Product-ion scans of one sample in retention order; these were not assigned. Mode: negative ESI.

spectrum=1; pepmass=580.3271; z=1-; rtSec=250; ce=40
#	质荷比	相对强度 %
1	78.9592	100
2	152.9963	83
3	259.7819	51
4	279.2353	59
5	304.2415	53
6	330.9183	35
7	433.2405	35

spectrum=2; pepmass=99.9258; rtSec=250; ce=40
#	质荷比	相对强度 %
1	54.1117	1
2	56.8443	2
3	80.6221	2
4	86.1819	2
5	96.6008	2
6	99.9259	100

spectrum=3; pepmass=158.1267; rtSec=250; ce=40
#	质荷比	相对强度 %
1	65.9195	2
2	74.0247	6
3	128.0512	3
4	130.0666	4
5	131.9724	3
6	141.8900	5
7	158.1278	100

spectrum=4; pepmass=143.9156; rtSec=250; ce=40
#	质荷比	相对强度 %
1	59.6937	17
2	66.5674	17
3	71.2565	18
4	97.2096	19
5	99.9257	100
6	103.4804	18
7	108.4450	18
8	117.2673	17

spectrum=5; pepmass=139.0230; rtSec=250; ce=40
#	质荷比	相对强度 %
1	55.0579	16
2	72.0927	14
3	109.0251	46
4	115.9210	69
5	139.0235	100

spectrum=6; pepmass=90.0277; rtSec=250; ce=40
#	质荷比	相对强度 %
1	76.9029	4
2	80.9909	4
3	90.0278	100

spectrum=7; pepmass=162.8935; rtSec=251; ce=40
#	质荷比	相对强度 %
1	78.9592	1
2	89.0430	1
3	116.9208	4
4	119.0505	2
5	133.0662	3
6	135.0451	1
7	145.8908	7
8	147.0305	1
9	147.0819	1
10	162.8937	100

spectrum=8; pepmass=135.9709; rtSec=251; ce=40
#	质荷比	相对强度 %
1	69.0438	3
2	100.9260	4
3	109.9420	100
4	135.9709	23

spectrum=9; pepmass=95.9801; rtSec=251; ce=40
#	质荷比	相对强度 %
1	77.9697	100
2	79.9573	3
3	95.9806	30

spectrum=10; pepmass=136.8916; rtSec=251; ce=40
#	质荷比	相对强度 %
1	65.0015	3
2	77.0590	1
3	93.0345	2
4	99.9257	5
5	109.9413	2
6	136.8918	100

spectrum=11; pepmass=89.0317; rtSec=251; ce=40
#	质荷比	相对强度 %
1	58.1278	74
2	71.0139	91
3	87.0093	100

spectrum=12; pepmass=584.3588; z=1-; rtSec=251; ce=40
#	质荷比	相对强度 %
1	78.9591	100
2	131.9450	37
3	152.9960	93
4	283.2651	91
5	437.2762	39

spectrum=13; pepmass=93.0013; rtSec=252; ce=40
#	质荷比	相对强度 %
1	65.0396	56
2	73.0115	14
3	74.9908	100
4	76.9876	26
5	93.0013	22

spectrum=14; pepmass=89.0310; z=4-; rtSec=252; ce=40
#	质荷比	相对强度 %
1	58.0222	59
2	62.4294	64
3	69.7223	60
4	71.0139	100
5	84.6475	60
6	132.7294	63
7	161.9603	68
8	248.1073	66

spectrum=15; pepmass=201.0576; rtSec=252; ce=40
#	质荷比	相对强度 %
1	99.9258	13
2	115.0208	100
3	116.9285	3
4	156.9209	2
5	201.0579	57

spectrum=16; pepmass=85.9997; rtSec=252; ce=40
#	质荷比	相对强度 %
1	50.7380	6
2	51.2148	6
3	52.4286	7
4	57.2584	6
5	66.1779	6
6	76.2867	6
7	79.4109	7
8	85.9996	100

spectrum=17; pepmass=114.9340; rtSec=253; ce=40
#	质荷比	相对强度 %
1	51.9189	2
2	71.0501	3
3	97.9313	30
4	114.9341	100

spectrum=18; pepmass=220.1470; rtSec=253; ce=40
#	质荷比	相对强度 %
1	55.0365	1
2	55.0391	1
3	55.0442	1
4	55.0468	1
5	148.0528	6
6	148.9912	1
7	177.1295	1
8	202.8524	1
9	205.1236	30
10	220.1474	100

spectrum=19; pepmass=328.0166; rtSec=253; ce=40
#	质荷比	相对强度 %
1	99.9261	4
2	116.9286	100
3	212.8564	2

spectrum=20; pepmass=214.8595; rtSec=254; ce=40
#	质荷比	相对强度 %
1	99.9258	3
2	114.9341	35
3	115.0212	2
4	116.9286	34
5	126.9300	55
6	142.9248	14
7	153.1289	4
8	158.9201	6
9	197.8568	100
10	214.8596	65

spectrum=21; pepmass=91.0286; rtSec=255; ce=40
#	质荷比	相对强度 %
1	59.0137	10
2	59.9671	6
3	74.9908	100
4	91.0287	6

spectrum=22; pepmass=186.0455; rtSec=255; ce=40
#	质荷比	相对强度 %
1	71.0138	3
2	114.0245	71
3	125.0972	1
4	186.0457	100

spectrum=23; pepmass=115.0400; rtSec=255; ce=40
#	质荷比	相对强度 %
1	96.9160	5
2	97.9313	100

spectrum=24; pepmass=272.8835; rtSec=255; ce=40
#	质荷比	相对强度 %
1	61.9881	3
2	99.9258	3
3	116.9286	100
4	236.8629	3
5	254.8722	4
6	272.8837	36

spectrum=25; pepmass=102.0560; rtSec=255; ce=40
#	质荷比	相对强度 %
1	73.0296	100
2	102.0562	86

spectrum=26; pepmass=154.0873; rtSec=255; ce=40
#	质荷比	相对强度 %
1	85.0045	31
2	108.9765	4
3	127.0261	52
4	127.0771	5
5	154.0874	100

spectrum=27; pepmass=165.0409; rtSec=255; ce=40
#	质荷比	相对强度 %
1	74.9907	9
2	79.9570	2
3	91.0220	4
4	93.0011	3
5	121.0295	16
6	147.8931	7
7	149.0096	100
8	150.0320	2
9	165.0409	16

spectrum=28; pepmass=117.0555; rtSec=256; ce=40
#	质荷比	相对强度 %
1	99.9259	100

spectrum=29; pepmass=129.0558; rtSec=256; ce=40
#	质荷比	相对强度 %
1	52.8111	91
2	115.2168	100

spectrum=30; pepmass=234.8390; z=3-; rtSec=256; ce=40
#	质荷比	相对强度 %
1	57.0344	18
2	71.0140	10
3	75.0088	100
4	85.0296	67
5	95.0140	11
6	100.9337	13
7	113.0245	27
8	190.8490	28
9	217.0722	15
10	220.1472	48

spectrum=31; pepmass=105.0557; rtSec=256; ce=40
#	质荷比	相对强度 %
1	59.0136	98
2	61.0180	100
3	68.5928	55

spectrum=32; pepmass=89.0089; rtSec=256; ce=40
#	质荷比	相对强度 %
1	60.9493	67
2	71.0137	100
3	83.9170	73

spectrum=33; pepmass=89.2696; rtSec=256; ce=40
#	质荷比	相对强度 %
1	63.0567	93
2	75.8360	93
3	76.5082	100
4	76.9508	99

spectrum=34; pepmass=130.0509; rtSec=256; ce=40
#	质荷比	相对强度 %
1	88.0406	100
2	98.9470	78
3	121.4412	81

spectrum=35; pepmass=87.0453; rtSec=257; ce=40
#	质荷比	相对强度 %
1	52.6065	6
2	87.0451	100

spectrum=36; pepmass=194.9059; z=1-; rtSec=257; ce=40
#	质荷比	相对强度 %
1	107.0136	4
2	116.9287	4
3	117.9285	8
4	125.0244	6
5	135.0089	16
6	153.0198	7
7	160.8929	7
8	177.8954	100
9	178.9035	14
10	181.0019	54

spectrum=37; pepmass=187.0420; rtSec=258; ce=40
#	质荷比	相对强度 %
1	71.0137	2
2	107.0502	5
3	115.0208	54
4	187.0420	100

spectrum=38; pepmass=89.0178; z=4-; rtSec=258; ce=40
#	质荷比	相对强度 %
1	161.6834	50
2	169.1837	55
3	178.1402	44
4	227.3551	97
5	227.3781	69
6	304.2583	100

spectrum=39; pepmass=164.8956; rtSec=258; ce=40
#	质荷比	相对强度 %
1	74.9908	7
2	91.0219	4
3	93.0013	3
4	121.0295	14
5	147.8927	7
6	149.0096	84
7	150.0328	3
8	164.8957	100

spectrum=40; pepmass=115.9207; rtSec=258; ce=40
#	质荷比	相对强度 %
1	72.0454	9
2	74.0248	63
3	99.9257	45
4	115.9207	100

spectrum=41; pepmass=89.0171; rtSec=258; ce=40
#	质荷比	相对强度 %
1	59.6616	70
2	63.7912	72
3	71.0137	96
4	87.0089	100

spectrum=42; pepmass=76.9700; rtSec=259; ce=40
#	质荷比	相对强度 %
1	59.9671	3
2	59.9852	1
3	61.9640	1
4	76.9701	100

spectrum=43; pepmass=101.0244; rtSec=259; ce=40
#	质荷比	相对强度 %
1	50.7101	91
2	53.5945	78
3	56.5773	81
4	56.9956	100
5	68.7204	80
6	76.1405	87
7	87.5699	84

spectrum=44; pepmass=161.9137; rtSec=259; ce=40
#	质荷比	相对强度 %
1	115.9207	100
2	144.8913	7
3	161.9132	15

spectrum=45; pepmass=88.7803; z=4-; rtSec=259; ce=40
#	质荷比	相对强度 %
1	62.9098	76
2	71.0139	82
3	123.5629	84
4	150.7298	81
5	221.2275	100

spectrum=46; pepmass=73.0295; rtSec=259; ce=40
#	质荷比	相对强度 %
1	72.9931	6
2	73.0295	100

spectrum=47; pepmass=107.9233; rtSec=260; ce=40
#	质荷比	相对强度 %
1	99.9258	100
2	100.9259	7

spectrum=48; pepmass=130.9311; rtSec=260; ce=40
#	质荷比	相对强度 %
1	106.4242	11
2	130.9312	100

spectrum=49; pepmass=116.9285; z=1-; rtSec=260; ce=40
#	质荷比	相对强度 %
1	54.4828	2
2	58.3620	2
3	95.4799	3
4	100.9259	100

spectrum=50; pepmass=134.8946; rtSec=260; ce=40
#	质荷比	相对强度 %
1	87.0448	3
2	99.9259	6
3	134.8948	100

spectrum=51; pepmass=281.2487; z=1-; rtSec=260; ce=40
#	质荷比	相对强度 %
1	226.1960	1
2	281.2490	100

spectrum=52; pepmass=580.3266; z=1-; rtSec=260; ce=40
#	质荷比	相对强度 %
1	51.9943	23
2	78.9591	89
3	152.9958	97
4	279.2339	71
5	304.2473	44
6	433.2366	100
7	459.2527	31

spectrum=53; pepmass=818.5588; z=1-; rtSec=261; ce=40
#	质荷比	相对强度 %
1	78.9592	78
2	79.9724	11
3	125.0009	24
4	197.8929	11
5	255.2328	95
6	279.2331	100
7	305.2854	11
8	398.7244	11
9	419.2594	21
10	697.4760	14

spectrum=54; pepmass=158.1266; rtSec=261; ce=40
#	质荷比	相对强度 %
1	50.9223	3
2	74.0246	4
3	114.0918	3
4	125.9291	3
5	128.0506	5
6	141.8905	5
7	158.1271	100

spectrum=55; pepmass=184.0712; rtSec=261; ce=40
#	质荷比	相对强度 %
1	74.0481	8
2	99.9257	10
3	106.1398	7
4	140.0816	100
5	156.9359	15
6	184.0716	66

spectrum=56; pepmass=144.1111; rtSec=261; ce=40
#	质荷比	相对强度 %
1	62.6162	23
2	99.9257	100
3	144.1111	92

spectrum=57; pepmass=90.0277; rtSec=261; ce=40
#	质荷比	相对强度 %
1	69.2031	4
2	70.3735	4
3	75.2495	5
4	90.0277	100

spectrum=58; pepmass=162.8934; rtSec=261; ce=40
#	质荷比	相对强度 %
1	89.0425	1
2	116.9208	5
3	119.0505	2
4	133.0661	3
5	145.8908	6
6	147.0813	1
7	162.8936	100

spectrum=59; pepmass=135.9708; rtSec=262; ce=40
#	质荷比	相对强度 %
1	100.9256	5
2	109.9420	100
3	135.9708	26

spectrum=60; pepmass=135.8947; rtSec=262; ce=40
#	质荷比	相对强度 %
1	80.9647	3
2	92.0329	3
3	100.9259	6
4	109.9421	100
5	135.8949	77

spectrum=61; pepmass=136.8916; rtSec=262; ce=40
#	质荷比	相对强度 %
1	65.0015	3
2	93.0346	2
3	99.9257	4
4	101.9239	2
5	117.0165	1
6	136.8918	100

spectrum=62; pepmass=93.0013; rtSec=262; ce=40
#	质荷比	相对强度 %
1	65.0396	100
2	73.0116	31
3	74.9908	94
4	76.9876	56
5	93.0016	30

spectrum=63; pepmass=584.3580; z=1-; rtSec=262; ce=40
#	质荷比	相对强度 %
1	51.9064	55
2	52.9069	51
3	78.9588	87
4	114.0593	55
5	152.9963	71
6	219.2561	56
7	283.2637	80
8	437.2646	100
9	463.2774	71

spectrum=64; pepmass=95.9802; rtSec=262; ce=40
#	质荷比	相对强度 %
1	76.9702	3
2	77.9696	100
3	79.9573	2
4	95.9804	32

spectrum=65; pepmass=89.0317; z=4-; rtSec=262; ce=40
#	质荷比	相对强度 %
1	65.1742	61
2	71.0140	100
3	71.1470	75
4	133.8145	84
5	166.9508	65
6	167.7106	66
7	234.0324	81
8	242.2017	75
9	305.7791	63

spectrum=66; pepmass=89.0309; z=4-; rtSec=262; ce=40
#	质荷比	相对强度 %
1	53.0601	74
2	59.6314	67
3	79.8171	82
4	83.6561	89
5	304.2560	100

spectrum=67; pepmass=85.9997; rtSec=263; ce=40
#	质荷比	相对强度 %
1	50.1289	6
2	55.9201	6
3	60.2198	6
4	60.4022	6
5	72.6021	6
6	85.9997	100

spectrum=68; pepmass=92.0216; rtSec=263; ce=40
#	质荷比	相对强度 %
1	50.0167	4
2	59.0136	7
3	59.9671	7
4	60.0171	15
5	60.9667	9
6	70.9379	5
7	74.9906	20
8	75.9902	100
9	75.9943	13
10	92.0213	9

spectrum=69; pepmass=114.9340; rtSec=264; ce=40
#	质荷比	相对强度 %
1	97.9312	31
2	111.0657	2
3	112.8490	2
4	114.9341	100

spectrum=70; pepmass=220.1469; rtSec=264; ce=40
#	质荷比	相对强度 %
1	55.0365	1
2	55.0390	1
3	55.0445	1
4	55.0471	1
5	148.0529	5
6	148.9912	1
7	177.1277	1
8	205.1235	29
9	205.1456	1
10	220.1477	100

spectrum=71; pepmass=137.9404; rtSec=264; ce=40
#	质荷比	相对强度 %
1	108.0217	100
2	111.9378	24
3	137.9411	10

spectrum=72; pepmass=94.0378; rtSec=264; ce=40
#	质荷比	相对强度 %
1	66.0348	4
2	66.0429	2
3	76.9701	20
4	81.9318	1
5	81.9370	2
6	94.0379	100

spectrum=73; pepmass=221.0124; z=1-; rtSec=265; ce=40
#	质荷比	相对强度 %
1	93.0346	97
2	137.0243	100
3	206.1261	67

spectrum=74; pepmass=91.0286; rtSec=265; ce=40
#	质荷比	相对强度 %
1	59.0136	30
2	59.9672	7
3	71.0137	2
4	74.9907	100
5	91.0284	3

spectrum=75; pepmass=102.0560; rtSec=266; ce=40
#	质荷比	相对强度 %
1	59.0139	19
2	73.0294	57
3	102.0558	100

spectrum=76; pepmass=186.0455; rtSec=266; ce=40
#	质荷比	相对强度 %
1	64.0643	1
2	71.0138	2
3	75.9255	1
4	114.0244	58
5	125.0973	2
6	186.0456	100

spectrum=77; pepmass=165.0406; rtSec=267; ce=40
#	质荷比	相对强度 %
1	74.9908	10
2	91.0219	5
3	93.0013	3
4	121.0296	15
5	147.8928	8
6	149.0096	100
7	150.0320	2
8	165.0412	16

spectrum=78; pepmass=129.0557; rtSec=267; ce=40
#	质荷比	相对强度 %
1	70.6700	100

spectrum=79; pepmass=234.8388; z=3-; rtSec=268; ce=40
#	质荷比	相对强度 %
1	75.0087	18
2	85.0295	12
3	99.9257	4
4	100.9336	100
5	113.0245	6
6	115.9207	53
7	168.9601	8
8	190.8491	12
9	198.9706	40
10	220.1470	21

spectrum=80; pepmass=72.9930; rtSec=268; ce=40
#	质荷比	相对强度 %
1	60.9785	7
2	72.9931	100

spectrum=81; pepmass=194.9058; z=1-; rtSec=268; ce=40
#	质荷比	相对强度 %
1	79.9573	5
2	107.0138	5
3	116.9287	5
4	117.9289	10
5	135.0087	21
6	153.0191	7
7	160.8928	6
8	177.8954	100
9	178.9035	15
10	181.0018	62

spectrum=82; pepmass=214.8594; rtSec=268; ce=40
#	质荷比	相对强度 %
1	97.9316	5
2	99.9258	3
3	114.9340	36
4	116.9285	38
5	126.9300	36
6	142.9251	7
7	153.1281	3
8	158.9201	3
9	197.8566	100
10	214.8596	70

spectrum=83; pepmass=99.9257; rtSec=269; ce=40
#	质荷比	相对强度 %
1	53.0876	1
2	57.4992	2
3	75.1053	1
4	99.9259	100

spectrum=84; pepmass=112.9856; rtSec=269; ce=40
#	质荷比	相对强度 %
1	68.9958	100

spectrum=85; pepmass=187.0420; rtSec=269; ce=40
#	质荷比	相对强度 %
1	71.0138	3
2	79.9573	2
3	107.0503	9
4	115.0208	67
5	125.0972	2
6	187.0421	100

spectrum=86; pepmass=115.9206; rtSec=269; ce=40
#	质荷比	相对强度 %
1	72.0458	4
2	74.0248	46
3	99.9258	47
4	115.9207	100

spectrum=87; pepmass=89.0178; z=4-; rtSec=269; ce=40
#	质荷比	相对强度 %
1	51.9053	100
2	54.5024	99
3	76.8832	99
4	85.7691	89
5	91.6135	96
6	246.7483	99

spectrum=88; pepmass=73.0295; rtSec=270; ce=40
#	质荷比	相对强度 %
1	59.3284	1
2	73.0295	100

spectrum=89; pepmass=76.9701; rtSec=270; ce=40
#	质荷比	相对强度 %
1	59.9672	3
2	59.9851	1
3	61.9641	1
4	76.9701	100

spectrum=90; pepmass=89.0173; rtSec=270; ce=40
#	质荷比	相对强度 %
1	54.9917	90
2	76.0134	100

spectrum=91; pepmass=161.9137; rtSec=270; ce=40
#	质荷比	相对强度 %
1	61.9881	2
2	115.9208	100
3	144.8910	4
4	161.9133	15

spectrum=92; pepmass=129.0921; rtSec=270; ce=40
#	质荷比	相对强度 %
1	52.2198	7
2	73.3592	7
3	102.9708	8
4	129.0922	100

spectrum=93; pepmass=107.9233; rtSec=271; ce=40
#	质荷比	相对强度 %
1	99.9259	100
2	100.9260	7
3	107.9233	3

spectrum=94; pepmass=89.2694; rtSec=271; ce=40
#	质荷比	相对强度 %
1	71.0136	100
2	71.1845	95
3	83.4397	91

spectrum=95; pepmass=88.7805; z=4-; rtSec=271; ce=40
#	质荷比	相对强度 %
1	55.2029	51
2	73.8786	40
3	75.2019	42
4	103.1820	40
5	129.6143	38
6	179.7365	43
7	227.6974	100
8	304.2349	80
9	304.2696	71

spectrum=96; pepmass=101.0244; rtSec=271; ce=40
#	质荷比	相对强度 %
1	54.9904	100

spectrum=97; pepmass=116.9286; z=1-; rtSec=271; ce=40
#	质荷比	相对强度 %
1	65.8583	2
2	99.0859	3
3	100.4943	3
4	100.9260	100
5	102.8008	4

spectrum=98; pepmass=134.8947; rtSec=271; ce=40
#	质荷比	相对强度 %
1	69.0348	15
2	86.9324	6
3	87.0452	12
4	134.8948	100

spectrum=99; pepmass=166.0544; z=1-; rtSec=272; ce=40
#	质荷比	相对强度 %
1	68.9958	100
2	79.9574	49
3	80.9569	5
4	80.9653	3
5	83.0139	5
6	123.0455	2
7	149.0106	2
8	151.0057	5

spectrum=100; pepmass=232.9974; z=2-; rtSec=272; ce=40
#	质荷比	相对强度 %
1	89.0245	87
2	98.9393	87
3	113.0413	10
4	113.9263	100
5	114.9340	6
6	115.0208	38
7	161.0629	14
8	188.8546	9
9	196.9761	46
10	232.9975	22

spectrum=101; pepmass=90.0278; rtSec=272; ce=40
#	质荷比	相对强度 %
1	55.1787	4
2	56.7317	4
3	70.4546	5
4	90.0278	100

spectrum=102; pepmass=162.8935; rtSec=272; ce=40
#	质荷比	相对强度 %
1	78.9592	1
2	89.0428	1
3	116.9209	5
4	119.0503	2
5	133.0659	4
6	135.0454	1
7	145.8905	6
8	147.0302	1
9	147.0818	1
10	162.8936	100

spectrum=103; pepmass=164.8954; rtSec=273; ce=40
#	质荷比	相对强度 %
1	74.9909	7
2	91.0219	3
3	93.0013	3
4	121.0295	13
5	147.8925	6
6	149.0096	74
7	150.0320	2
8	164.8957	100

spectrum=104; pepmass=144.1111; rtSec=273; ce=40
#	质荷比	相对强度 %
1	55.7887	43
2	63.0181	43
3	68.8009	51
4	129.1828	46
5	144.1114	100

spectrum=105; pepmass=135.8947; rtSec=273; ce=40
#	质荷比	相对强度 %
1	108.0218	5
2	109.9420	100
3	135.8947	72

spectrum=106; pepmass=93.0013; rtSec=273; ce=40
#	质荷比	相对强度 %
1	65.0397	100
2	73.0116	29
3	74.9907	79
4	76.9877	59
5	93.0014	26

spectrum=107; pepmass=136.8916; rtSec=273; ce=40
#	质荷比	相对强度 %
1	65.0013	2
2	93.0339	2
3	94.0296	1
4	99.9257	4
5	117.0165	2
6	136.8918	100

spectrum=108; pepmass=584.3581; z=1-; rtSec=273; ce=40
#	质荷比	相对强度 %
1	78.9589	100
2	125.0010	36
3	142.1649	18
4	152.9958	57
5	267.9333	25
6	283.2654	85
7	291.9057	21
8	437.2690	68

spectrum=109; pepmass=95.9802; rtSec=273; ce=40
#	质荷比	相对强度 %
1	73.0848	2
2	76.9699	3
3	77.9696	100
4	95.9807	34

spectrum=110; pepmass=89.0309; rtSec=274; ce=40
#	质荷比	相对强度 %
1	54.5628	82
2	71.0137	100
3	78.8604	91
4	87.0088	97

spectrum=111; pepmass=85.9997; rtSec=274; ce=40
#	质荷比	相对强度 %
1	65.6126	6
2	85.9997	100

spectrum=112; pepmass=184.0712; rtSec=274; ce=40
#	质荷比	相对强度 %
1	77.0036	9
2	99.9259	15
3	109.1221	9
4	115.9214	13
5	140.0817	100
6	156.9366	39
7	184.0715	71

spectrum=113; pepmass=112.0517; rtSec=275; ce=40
#	质荷比	相对强度 %
1	68.0015	3
2	71.6881	3
3	78.4831	3
4	112.0517	100

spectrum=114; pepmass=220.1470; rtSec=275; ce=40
#	质荷比	相对强度 %
1	55.0365	1
2	55.0390	1
3	55.0444	1
4	148.0531	6
5	148.9915	1
6	149.8208	1
7	177.1293	1
8	204.1142	1
9	205.1237	29
10	220.1474	100

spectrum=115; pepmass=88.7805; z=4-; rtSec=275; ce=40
#	质荷比	相对强度 %
1	52.5986	79
2	53.9068	80
3	54.4773	74
4	61.7566	100
5	66.6218	88
6	82.1239	87
7	192.9984	91
8	200.1445	89

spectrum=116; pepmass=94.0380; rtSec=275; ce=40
#	质荷比	相对强度 %
1	66.0349	5
2	66.0429	3
3	75.9905	2
4	76.9701	19
5	94.0380	100

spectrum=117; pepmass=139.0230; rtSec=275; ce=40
#	质荷比	相对强度 %
1	100.0425	17
2	109.0250	49
3	115.9210	66
4	139.0231	100

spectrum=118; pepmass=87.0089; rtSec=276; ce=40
#	质荷比	相对强度 %
1	56.5409	24
2	87.0088	100

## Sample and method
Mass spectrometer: Thermo Q Exactive HF-X Orbitrap
Run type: pooled QC
Method: negative ion data-dependent MS/MS
Run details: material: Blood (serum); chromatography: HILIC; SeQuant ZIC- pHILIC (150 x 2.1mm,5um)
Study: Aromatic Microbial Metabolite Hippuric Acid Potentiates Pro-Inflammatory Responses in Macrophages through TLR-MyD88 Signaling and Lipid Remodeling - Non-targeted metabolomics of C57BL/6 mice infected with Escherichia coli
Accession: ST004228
